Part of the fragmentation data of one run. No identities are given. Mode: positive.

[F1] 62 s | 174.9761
99.067: 19.90 / 106.993: 16.75 / 118.964: 20.95 / 120.955: 16.75 / 121.953: 21.98 / 122.948: 26.17 / 133.981: 20.42 / 135.870: 22.51 / 138.950: 87.94 / 138.967: 24.61 / 140.963: 27.76 / 154.984: 27.76 / 156.964: 100.00 / 158.986: 25.12 / 159.094: 4.71 / 174.974: 76.42

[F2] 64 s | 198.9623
96.094: 24.24 / 100.996: 28.03 / 106.987: 34.08 / 113.031: 25.76 / 116.932: 50.78 / 120.955: 41.67 / 138.900: 25.76 / 138.952: 25.00 / 139.948: 29.54 / 140.955: 27.27 / 148.968: 28.03 / 156.965: 100.00 / 157.956: 40.92 / 158.975: 30.30 / 159.971: 28.03 / 174.981: 25.00 / 175.967: 25.76 / 192.985: 28.03

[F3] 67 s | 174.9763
96.996: 21.61 / 104.915: 23.46 / 118.930: 21.61 / 120.922: 19.14 / 120.953: 39.50 / 121.997: 25.32 / 122.952: 41.97 / 124.972: 59.28 / 138.954: 100.00 / 139.991: 19.14 / 140.952: 22.22 / 148.975: 20.37 / 150.913: 25.32 / 156.962: 42.60 / 157.962: 23.46 / 158.960: 46.29 / 158.969: 24.07 / 174.973: 87.65

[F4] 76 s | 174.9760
96.976: 21.47 / 97.953: 34.96 / 105.982: 23.32 / 106.966: 38.04 / 106.995: 23.32 / 118.934: 26.39 / 118.964: 23.93 / 119.958: 29.44 / 120.954: 48.46 / 121.939: 27.61 / 122.949: 28.22 / 138.952: 93.26 / 139.958: 28.83 / 140.946: 32.52 / 156.961: 100.00 / 158.967: 21.47 / 164.971: 29.44 / 174.973: 21.47

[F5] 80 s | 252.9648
150.927: 8.81 / 156.965: 23.90 / 159.116: 12.57 / 165.913: 12.57 / 169.929: 25.15 / 173.906: 13.83 / 182.979: 21.39 / 198.928: 23.90 / 204.009: 7.55 / 205.031: 8.18 / 212.966: 20.75 / 216.937: 30.20 / 218.933: 11.32 / 234.952: 100.00

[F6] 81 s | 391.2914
67.975: 25.37 / 149.026: 100.00 / 150.024: 35.50 / 158.900: 24.63 / 225.086: 28.98 / 227.859: 26.10 / 256.044: 11.60 / 261.986: 12.32 / 262.157: 5.80 / 262.244: 6.52 / 272.892: 39.14 / 309.262: 18.84 / 317.194: 19.57 / 327.158: 27.54 / 331.885: 42.04 / 333.189: 15.22 / 356.872: 27.54 / 374.878: 18.84

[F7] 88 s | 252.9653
113.960: 10.64 / 134.948: 21.28 / 153.025: 28.37 / 153.989: 17.72 / 155.088: 5.67 / 174.960: 25.54 / 182.939: 36.89 / 184.033: 19.15 / 195.117: 21.98 / 198.928: 100.00 / 201.931: 19.86 / 216.930: 75.20 / 217.941: 22.69 / 228.997: 25.54 / 234.949: 45.39 / 234.980: 33.33 / 235.937: 33.33 / 236.876: 19.86

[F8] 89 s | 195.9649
105.070: 30.37 / 116.932: 38.53 / 120.954: 51.12 / 127.094: 26.66 / 134.939: 30.37 / 138.954: 64.45 / 151.196: 30.37 / 156.962: 100.00 / 157.886: 14.07 / 168.924: 34.81 / 174.977: 70.36 / 175.023: 9.63 / 178.000: 28.88 / 179.059: 13.33

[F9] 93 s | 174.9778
51.068: 22.79 / 113.015: 22.79 / 114.987: 22.79 / 116.933: 25.95 / 118.969: 22.79 / 120.941: 27.22 / 122.948: 32.91 / 135.944: 21.52 / 138.952: 89.89 / 140.946: 25.95 / 140.963: 37.96 / 148.946: 26.59 / 154.944: 25.32 / 156.066: 22.16 / 156.964: 100.00 / 157.964: 31.01 / 158.974: 26.59 / 160.110: 27.22

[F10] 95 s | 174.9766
105.911: 34.52 / 110.072: 44.24 / 114.965: 24.78 / 120.942: 32.74 / 120.959: 41.60 / 122.947: 38.94 / 131.975: 24.78 / 133.933: 16.81 / 133.981: 38.06 / 136.844: 42.48 / 137.116: 7.08 / 138.953: 100.00 / 139.965: 35.40 / 152.919: 30.98 / 156.967: 76.12 / 157.966: 84.96 / 171.961: 23.01

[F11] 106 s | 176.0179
92.902: 24.62 / 106.968: 41.80 / 114.952: 26.86 / 116.930: 23.88 / 120.939: 28.37 / 120.955: 23.88 / 124.956: 33.59 / 125.000: 25.37 / 138.951: 44.78 / 142.961: 34.33 / 142.988: 47.02 / 147.971: 30.59 / 151.934: 36.57 / 154.981: 28.37 / 156.967: 100.00 / 157.951: 28.37 / 157.970: 24.62 / 160.962: 23.13

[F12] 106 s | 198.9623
116.929: 36.08 / 120.950: 29.32 / 134.939: 18.80 / 138.950: 100.00 / 139.946: 18.04 / 140.955: 69.92 / 144.924: 11.28 / 152.946: 27.08 / 156.960: 51.86 / 174.970: 72.95 / 174.991: 42.11 / 175.102: 9.77 / 176.929: 26.32 / 176.977: 39.84 / 177.019: 31.57

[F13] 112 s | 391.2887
133.036: 32.42 / 133.990: 29.74 / 149.023: 100.00 / 232.130: 20.72 / 239.977: 27.03 / 279.864: 41.43 / 280.180: 46.85 / 292.874: 44.14 / 294.829: 38.75 / 304.031: 25.22 / 318.880: 19.82 / 325.224: 22.52 / 329.176: 18.92 / 336.862: 27.03 / 344.388: 34.23 / 346.411: 32.42 / 351.400: 36.94

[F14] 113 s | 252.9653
123.085: 22.78 / 136.923: 12.74 / 152.964: 12.74 / 165.983: 16.21 / 174.957: 8.11 / 180.923: 15.83 / 183.149: 15.06 / 198.931: 100.00 / 199.883: 7.34 / 216.053: 10.42 / 216.939: 22.01 / 217.941: 17.37 / 230.934: 22.78 / 232.935: 14.28 / 234.951: 65.23 / 235.929: 17.37 / 238.923: 15.44

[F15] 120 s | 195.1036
116.932: 23.36 / 120.937: 13.09 / 120.965: 38.31 / 128.015: 37.38 / 136.925: 28.03 / 138.966: 46.73 / 139.910: 25.24 / 152.951: 39.26 / 156.962: 100.00 / 166.920: 32.71 / 172.965: 42.07 / 174.973: 38.31 / 176.980: 33.64 / 192.982: 35.52

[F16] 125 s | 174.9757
49.959: 24.37 / 100.954: 38.65 / 106.988: 34.45 / 120.955: 31.93 / 122.950: 44.53 / 130.014: 49.58 / 131.003: 33.62 / 133.015: 41.19 / 134.980: 44.53 / 136.968: 46.22 / 138.954: 71.44 / 139.948: 32.76 / 140.951: 36.13 / 152.956: 34.45 / 156.964: 72.27 / 157.962: 31.93 / 168.952: 37.82 / 174.974: 100.00

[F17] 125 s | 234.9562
102.939: 6.61 / 127.968: 23.14 / 132.083: 33.06 / 156.980: 33.06 / 160.942: 23.96 / 161.959: 38.84 / 168.976: 34.72 / 176.993: 25.61 / 180.924: 29.76 / 190.900: 30.57 / 196.940: 38.84 / 198.944: 19.84 / 214.943: 25.61 / 216.940: 100.00 / 221.923: 47.12 / 232.959: 23.96

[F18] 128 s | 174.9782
91.923: 24.33 / 105.943: 39.18 / 105.990: 28.37 / 108.993: 25.68 / 116.934: 52.69 / 120.952: 44.60 / 122.946: 25.68 / 134.941: 27.03 / 138.952: 100.00 / 139.008: 26.34 / 139.979: 31.76 / 140.958: 26.34 / 146.968: 26.34 / 156.963: 66.89 / 157.961: 25.00 / 158.959: 25.68 / 158.976: 27.71 / 173.104: 25.68

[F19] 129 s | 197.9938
91.051: 21.29 / 95.088: 21.94 / 120.092: 21.94 / 120.954: 25.17 / 128.018: 28.39 / 138.960: 38.06 / 156.961: 64.50 / 156.975: 47.09 / 157.964: 26.44 / 158.956: 31.62 / 158.978: 23.23 / 165.972: 37.43 / 174.975: 100.00 / 176.988: 31.62 / 178.947: 26.44 / 179.059: 30.32 / 179.978: 34.84 / 194.942: 29.69

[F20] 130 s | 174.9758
106.962: 56.69 / 110.007: 51.56 / 116.975: 38.13 / 117.979: 47.41 / 131.950: 37.11 / 132.900: 41.24 / 133.983: 48.46 / 136.911: 51.56 / 136.974: 42.26 / 138.953: 79.39 / 139.952: 50.54 / 140.955: 52.59 / 156.963: 100.00 / 157.961: 47.41 / 157.991: 45.36 / 158.116: 50.54 / 166.951: 37.11 / 174.974: 69.09

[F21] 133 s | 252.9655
115.842: 30.83 / 121.101: 41.67 / 150.905: 34.16 / 163.080: 45.83 / 165.905: 45.83 / 167.919: 31.67 / 171.015: 30.83 / 184.904: 35.01 / 184.966: 56.69 / 198.927: 36.67 / 200.950: 39.99 / 201.919: 30.00 / 205.935: 34.16 / 216.944: 76.66 / 217.951: 33.33 / 218.938: 31.67 / 234.950: 100.00 / 237.001: 33.33

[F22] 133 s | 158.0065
88.953: 50.54 / 97.086: 47.31 / 97.959: 39.79 / 106.960: 49.46 / 115.970: 100.00 / 116.936: 48.39 / 120.944: 59.13 / 121.933: 49.46 / 124.998: 33.33 / 125.972: 44.09 / 131.959: 33.33 / 133.979: 66.65 / 134.939: 51.61 / 134.957: 33.33 / 135.946: 61.28 / 142.985: 52.69 / 152.954: 34.40 / 155.063: 34.40

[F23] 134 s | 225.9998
98.959: 28.32 / 100.962: 67.24 / 118.966: 25.66 / 120.950: 65.48 / 128.963: 30.08 / 134.943: 42.48 / 138.966: 81.40 / 140.958: 39.82 / 140.978: 40.70 / 148.946: 36.28 / 153.972: 53.08 / 154.956: 27.44 / 156.974: 100.00 / 174.989: 64.60 / 186.969: 24.78 / 196.914: 30.08 / 199.000: 23.89 / 202.976: 28.32

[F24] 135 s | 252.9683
92.894: 33.33 / 96.959: 31.71 / 114.942: 40.65 / 126.955: 29.27 / 130.950: 30.08 / 140.913: 29.27 / 147.913: 34.16 / 150.966: 26.03 / 178.952: 30.08 / 183.917: 38.21 / 191.944: 45.53 / 196.942: 30.08 / 198.929: 100.00 / 199.933: 34.16 / 203.947: 39.84 / 216.942: 79.69 / 217.941: 35.77 / 234.950: 71.53

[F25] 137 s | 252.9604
116.928: 23.97 / 126.961: 34.50 / 130.966: 23.97 / 174.962: 22.22 / 180.917: 39.77 / 185.906: 26.90 / 185.925: 25.15 / 197.954: 28.08 / 198.930: 26.32 / 200.919: 25.15 / 203.935: 26.90 / 208.925: 19.30 / 216.939: 30.42 / 217.935: 22.22 / 230.931: 24.56 / 234.951: 100.00 / 236.944: 23.97 / 252.960: 22.80

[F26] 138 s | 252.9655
120.985: 25.98 / 122.946: 32.47 / 136.899: 23.38 / 140.115: 28.56 / 140.899: 27.27 / 158.933: 39.60 / 164.928: 30.52 / 166.951: 22.73 / 180.917: 51.32 / 198.955: 23.38 / 199.925: 29.22 / 200.922: 23.38 / 201.041: 27.27 / 216.940: 100.00 / 234.947: 54.54 / 235.903: 31.81 / 235.948: 28.56 / 252.968: 59.08

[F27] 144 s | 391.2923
120.985: 26.54 / 131.007: 36.28 / 149.023: 100.00 / 151.191: 18.58 / 155.994: 22.12 / 233.969: 37.16 / 267.934: 28.32 / 290.939: 33.62 / 314.916: 30.98 / 329.823: 17.70 / 330.829: 25.66 / 337.871: 39.82 / 347.913: 23.89 / 351.393: 14.16 / 389.295: 42.48

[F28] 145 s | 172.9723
94.999: 29.20 / 106.966: 48.68 / 116.933: 35.40 / 117.936: 36.28 / 118.936: 25.66 / 120.950: 42.48 / 133.976: 43.36 / 134.943: 22.12 / 135.972: 23.01 / 136.944: 35.40 / 138.949: 100.00 / 140.160: 15.93 / 156.961: 69.04 / 157.959: 32.74 / 166.953: 10.62 / 170.963: 32.74

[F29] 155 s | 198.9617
91.053: 21.66 / 107.046: 27.83 / 130.946: 20.10 / 132.903: 16.49 / 134.940: 37.11 / 138.921: 16.49 / 138.952: 47.95 / 140.954: 25.78 / 141.950: 19.07 / 156.962: 100.00 / 157.963: 21.66 / 158.981: 23.71 / 160.934: 29.91 / 162.973: 18.55 / 174.973: 35.57 / 175.970: 19.07 / 176.988: 24.74 / 178.904: 18.55

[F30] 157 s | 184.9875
97.017: 36.35 / 101.950: 34.35 / 102.929: 31.32 / 106.961: 100.00 / 115.953: 35.35 / 116.972: 82.81 / 117.979: 41.41 / 124.971: 51.51 / 126.968: 78.81 / 138.961: 40.41 / 140.960: 36.35 / 148.946: 40.41 / 154.956: 57.57 / 156.973: 46.46 / 158.973: 40.41 / 172.970: 37.38 / 174.990: 47.49 / 175.969: 53.52

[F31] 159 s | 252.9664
138.961: 37.87 / 140.047: 37.87 / 152.954: 44.65 / 158.926: 37.87 / 165.079: 54.35 / 172.991: 38.84 / 175.044: 40.77 / 178.920: 40.77 / 198.928: 100.00 / 200.915: 38.84 / 201.922: 45.63 / 201.942: 56.30 / 216.931: 37.87 / 217.894: 50.49 / 234.949: 63.09 / 236.946: 39.79 / 239.937: 39.79 / 252.969: 44.65

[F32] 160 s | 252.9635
121.095: 46.61 / 146.958: 33.98 / 153.923: 40.77 / 156.990: 48.54 / 182.944: 50.49 / 198.209: 50.49 / 198.931: 100.00 / 199.923: 58.25 / 200.926: 40.77 / 214.934: 37.87 / 216.938: 58.25 / 232.082: 34.96 / 232.962: 37.87 / 234.953: 67.97 / 235.927: 36.89 / 235.952: 39.79 / 237.937: 34.96 / 252.962: 39.79

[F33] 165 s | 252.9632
140.052: 34.96 / 146.915: 46.34 / 153.969: 43.09 / 161.118: 30.88 / 164.943: 28.47 / 168.978: 38.21 / 193.101: 31.71 / 195.915: 26.03 / 198.930: 73.97 / 200.930: 28.47 / 203.932: 73.97 / 216.935: 67.48 / 218.930: 28.47 / 230.937: 39.01 / 234.952: 100.00 / 234.979: 43.09 / 235.944: 56.10 / 236.941: 28.47

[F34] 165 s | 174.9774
83.933: 41.14 / 99.931: 31.45 / 115.970: 37.92 / 120.952: 29.03 / 122.948: 32.25 / 128.954: 29.83 / 133.928: 26.61 / 138.950: 100.00 / 140.946: 24.19 / 140.967: 37.08 / 152.954: 41.14 / 156.964: 68.55 / 157.961: 33.86 / 158.955: 34.67 / 158.973: 76.61 / 166.969: 25.00 / 174.979: 58.89

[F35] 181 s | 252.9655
60.083: 30.96 / 107.090: 33.33 / 120.854: 27.78 / 125.067: 34.13 / 138.961: 29.37 / 145.911: 39.67 / 154.902: 30.15 / 158.923: 28.56 / 163.111: 38.09 / 174.984: 32.54 / 191.941: 39.67 / 192.971: 27.78 / 194.920: 26.98 / 198.926: 59.52 / 199.934: 65.09 / 216.946: 31.74 / 234.954: 100.00 / 236.931: 32.54

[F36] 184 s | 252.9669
123.081: 31.25 / 135.066: 28.91 / 154.934: 29.69 / 164.925: 40.62 / 175.914: 33.59 / 178.926: 32.03 / 198.933: 42.19 / 199.911: 30.47 / 210.944: 36.72 / 216.939: 49.22 / 217.943: 37.50 / 218.992: 32.81 / 227.947: 46.88 / 230.931: 34.38 / 234.901: 29.69 / 234.950: 100.00 / 235.943: 31.25 / 236.934: 31.25

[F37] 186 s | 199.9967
76.099: 60.01 / 112.972: 46.41 / 117.933: 33.59 / 138.992: 33.59 / 139.960: 39.21 / 142.957: 32.01 / 154.951: 29.59 / 156.964: 100.00 / 157.964: 35.21 / 158.089: 41.60 / 158.968: 35.21 / 162.973: 42.41 / 166.961: 37.60 / 172.060: 38.40 / 174.971: 92.82 / 176.980: 60.79 / 182.987: 32.79 / 192.979: 31.20

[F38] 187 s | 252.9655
120.957: 21.51 / 136.930: 17.74 / 140.068: 22.58 / 140.921: 27.95 / 146.105: 20.97 / 185.088: 24.73 / 198.926: 46.24 / 199.931: 14.51 / 204.931: 15.05 / 208.922: 14.51 / 209.933: 18.27 / 216.941: 35.47 / 218.900: 18.27 / 234.952: 100.00 / 235.948: 27.95 / 236.958: 19.90 / 250.867: 18.27 / 252.969: 30.10

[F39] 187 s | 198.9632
83.935: 24.80 / 93.069: 31.20 / 108.120: 37.60 / 120.958: 29.59 / 122.944: 38.40 / 134.943: 28.81 / 138.950: 36.79 / 139.950: 32.79 / 140.947: 36.01 / 140.961: 46.41 / 142.037: 25.61 / 156.960: 73.58 / 156.979: 61.62 / 157.964: 27.20 / 158.971: 27.20 / 174.967: 100.00 / 175.975: 26.39 / 184.952: 40.80

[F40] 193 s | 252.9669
97.988: 23.80 / 115.074: 23.22 / 116.930: 23.22 / 137.975: 25.00 / 146.093: 17.86 / 158.931: 39.28 / 174.981: 18.46 / 198.931: 40.48 / 199.009: 22.02 / 199.928: 23.80 / 208.919: 27.98 / 210.900: 16.66 / 216.885: 22.02 / 216.932: 22.62 / 217.934: 19.64 / 234.950: 100.00 / 235.952: 41.67 / 252.971: 24.40

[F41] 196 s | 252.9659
116.930: 34.52 / 138.966: 41.60 / 140.917: 29.20 / 140.934: 17.70 / 143.979: 39.82 / 161.035: 34.52 / 174.986: 30.08 / 177.080: 23.01 / 198.925: 63.72 / 199.939: 33.62 / 200.894: 51.32 / 200.931: 33.62 / 216.939: 100.00 / 218.921: 38.94 / 230.985: 35.40 / 234.852: 30.98 / 234.942: 66.36 / 248.894: 22.12

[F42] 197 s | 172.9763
52.081: 65.67 / 85.943: 44.43 / 109.963: 42.43 / 110.021: 43.43 / 111.043: 39.40 / 116.973: 39.40 / 120.954: 48.49 / 131.998: 29.30 / 134.943: 46.46 / 134.989: 37.38 / 138.951: 100.00 / 145.104: 40.41 / 145.121: 16.16 / 156.033: 36.35 / 156.966: 37.38

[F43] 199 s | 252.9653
113.050: 26.66 / 125.988: 20.74 / 140.915: 32.59 / 181.922: 30.37 / 198.932: 51.12 / 199.933: 34.08 / 200.880: 11.85 / 216.945: 65.92 / 217.938: 21.48 / 218.935: 18.52 / 220.937: 30.37 / 234.950: 100.00 / 235.191: 11.11 / 236.955: 26.66 / 237.952: 23.71

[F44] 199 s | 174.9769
97.939: 44.56 / 106.994: 92.38 / 107.083: 46.73 / 113.994: 47.83 / 115.968: 47.83 / 116.935: 52.20 / 117.983: 42.38 / 120.950: 45.65 / 122.944: 38.04 / 124.973: 55.42 / 126.977: 56.54 / 133.981: 44.56 / 134.941: 80.42 / 138.952: 100.00 / 139.951: 40.21 / 156.967: 65.23 / 166.964: 45.65 / 174.974: 83.69

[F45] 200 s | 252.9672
114.092: 32.30 / 120.952: 30.76 / 134.941: 26.93 / 156.985: 24.61 / 162.935: 37.70 / 168.924: 23.84 / 173.935: 40.77 / 182.950: 42.31 / 185.917: 15.38 / 188.879: 11.54 / 198.931: 89.21 / 200.928: 42.31 / 216.925: 29.22 / 216.947: 27.69 / 218.921: 42.31 / 230.949: 21.53 / 234.955: 100.00 / 236.952: 35.38

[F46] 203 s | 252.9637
77.086: 39.99 / 129.038: 34.01 / 134.941: 49.00 / 157.099: 33.01 / 167.958: 37.99 / 171.012: 32.01 / 183.100: 33.01 / 198.932: 100.00 / 200.922: 49.00 / 200.953: 42.99 / 208.922: 34.01 / 208.954: 37.99 / 216.930: 68.02 / 230.934: 47.00 / 234.950: 71.00 / 235.951: 73.00 / 236.949: 46.00 / 252.964: 33.01

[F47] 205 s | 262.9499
81.043: 46.14 / 102.053: 38.45 / 128.072: 34.62 / 143.188: 34.62 / 153.000: 34.62 / 164.970: 52.88 / 171.909: 56.74 / 185.912: 34.62 / 192.140: 57.71 / 199.101: 36.55 / 219.019: 46.14 / 226.923: 43.26 / 234.956: 36.55 / 236.943: 45.19 / 244.937: 100.00 / 245.948: 41.36 / 260.937: 40.38 / 261.135: 40.38

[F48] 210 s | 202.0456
112.035: 40.41 / 120.022: 43.43 / 122.948: 46.46 / 131.063: 90.92 / 132.060: 33.33 / 138.962: 37.38 / 140.950: 38.38 / 150.959: 61.62 / 157.974: 34.35 / 158.964: 45.46 / 159.011: 10.10 / 168.962: 24.24 / 170.069: 36.35 / 175.029: 100.00 / 176.982: 43.43 / 178.920: 29.30 / 186.898: 37.38 / 202.045: 41.41

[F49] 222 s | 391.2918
149.024: 100.00 / 157.007: 40.26 / 164.923: 49.34 / 169.064: 45.46 / 173.117: 44.17 / 178.123: 67.53 / 181.049: 41.55 / 219.074: 49.34 / 224.913: 38.96 / 285.886: 23.38 / 288.841: 76.61 / 299.908: 70.12 / 315.930: 38.96 / 317.049: 33.76 / 333.117: 58.45 / 375.160: 38.96 / 383.774: 67.53 / 389.233: 33.76

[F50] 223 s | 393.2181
123.116: 43.84 / 149.022: 100.00 / 164.910: 39.34 / 167.041: 35.97 / 195.094: 37.08 / 252.873: 65.18 / 274.829: 49.44 / 280.833: 44.95 / 283.109: 48.33 / 293.879: 39.34 / 300.122: 44.95 / 309.136: 39.34 / 317.950: 37.08 / 319.143: 47.21 / 331.865: 35.97 / 336.865: 35.97 / 340.826: 38.20 / 357.866: 59.57

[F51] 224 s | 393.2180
120.050: 50.61 / 121.027: 54.24 / 133.979: 47.00 / 140.158: 53.03 / 149.026: 100.00 / 178.030: 59.06 / 200.142: 45.79 / 207.091: 54.24 / 214.103: 49.43 / 232.895: 53.03 / 264.893: 47.00 / 295.889: 55.45 / 315.389: 62.66 / 320.392: 61.48 / 323.234: 80.74 / 327.867: 54.24 / 351.893: 49.43 / 360.358: 61.48

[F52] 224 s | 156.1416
109.080: 42.11 / 115.968: 46.31 / 116.933: 48.41 / 118.925: 69.48 / 124.974: 53.66 / 128.060: 35.79 / 133.066: 52.64 / 133.977: 100.00 / 135.939: 49.46 / 142.067: 56.84 / 143.073: 10.53 / 152.946: 34.74

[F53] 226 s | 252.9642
112.926: 36.84 / 114.946: 30.08 / 119.025: 36.08 / 123.014: 33.84 / 139.986: 30.83 / 152.069: 27.08 / 160.929: 39.84 / 161.068: 30.08 / 176.892: 32.32 / 183.915: 27.81 / 198.929: 33.08 / 216.922: 28.56 / 216.948: 32.32 / 234.947: 100.00 / 234.999: 48.12 / 235.955: 34.59 / 240.106: 32.32 / 252.967: 33.84

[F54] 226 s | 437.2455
159.124: 71.21 / 184.074: 57.63 / 194.925: 76.28 / 197.093: 57.63 / 211.031: 59.35 / 217.205: 98.32 / 275.959: 100.00 / 279.138: 59.35 / 298.067: 81.35 / 306.883: 83.07 / 340.014: 57.63 / 348.950: 67.81 / 349.872: 83.07 / 352.868: 59.35 / 365.820: 57.63 / 405.193: 57.63 / 435.208: 57.63 / 435.374: 64.42

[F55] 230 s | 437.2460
129.103: 79.62 / 157.129: 88.87 / 169.045: 74.09 / 256.060: 66.67 / 264.861: 68.49 / 300.843: 83.33 / 313.219: 64.81 / 320.118: 62.96 / 320.963: 100.00 / 337.874: 75.91 / 348.823: 77.80 / 370.958: 81.51 / 382.796: 77.80 / 396.404: 57.42 / 398.209: 51.86 / 398.892: 64.81 / 402.130: 81.51 / 404.845: 66.67

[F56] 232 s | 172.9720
112.953: 90.19 / 113.939: 52.93 / 116.932: 68.60 / 120.937: 29.42 / 134.936: 37.26 / 135.937: 25.49 / 138.944: 62.74 / 152.968: 100.00 / 153.060: 78.42 / 156.163: 62.74 / 156.195: 29.42 / 156.961: 78.42 / 157.087: 70.61 / 159.086: 37.26 / 166.953: 62.74

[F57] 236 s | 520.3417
133.084: 100.00 / 136.081: 42.72 / 157.062: 32.03 / 178.051: 37.87 / 205.131: 49.51 / 312.012: 35.91 / 339.959: 43.70 / 346.912: 40.77 / 362.091: 33.01 / 362.807: 34.96 / 372.888: 36.89 / 384.941: 34.96 / 395.481: 42.72 / 404.349: 39.79 / 406.806: 55.32 / 413.278: 40.77 / 446.302: 35.91 / 488.313: 33.01

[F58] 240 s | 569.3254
305.031: 60.01 / 313.141: 71.67 / 338.961: 63.31 / 381.014: 58.36 / 386.183: 61.66 / 398.153: 63.31 / 412.914: 100.00 / 421.871: 73.32 / 436.496: 68.32 / 446.835: 73.32 / 452.762: 60.01 / 482.179: 73.32 / 486.805: 61.66 / 491.087: 88.34 / 504.882: 66.67 / 508.201: 63.31 / 554.176: 60.01 / 567.277: 78.33

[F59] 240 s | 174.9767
114.094: 48.90 / 116.062: 33.69 / 120.083: 57.62 / 120.953: 94.58 / 134.943: 57.62 / 138.946: 84.77 / 140.951: 42.38 / 152.950: 33.69 / 155.827: 19.57 / 156.961: 100.00 / 157.960: 76.07 / 158.873: 16.31 / 158.966: 51.07 / 166.971: 44.56 / 174.977: 82.62

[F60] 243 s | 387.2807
141.104: 26.95 / 149.019: 21.24 / 178.125: 22.28 / 205.131: 100.00 / 213.141: 19.17 / 223.884: 20.20 / 224.087: 22.28 / 247.121: 18.14 / 251.902: 24.35 / 263.981: 25.39 / 275.982: 18.65 / 276.104: 21.24 / 284.129: 21.77 / 286.775: 23.32 / 336.910: 23.32 / 339.824: 22.80 / 367.211: 23.83 / 382.925: 23.83

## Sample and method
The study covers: Acropora, Porites
MS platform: maXis
Preparation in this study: Tissue discs extracted in 70% methanol/30% water; Bruker maXis qTOF, water-acetonitrile gradient with 0.1% formic acid, 0.5 ml/min, positive mode data-dependent MS/MS.
Setting: Flint island
Extract: 70% methanol
Transect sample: B
Method: maXis qTOF positive mode
Material: coral or algae tissue disc
Project: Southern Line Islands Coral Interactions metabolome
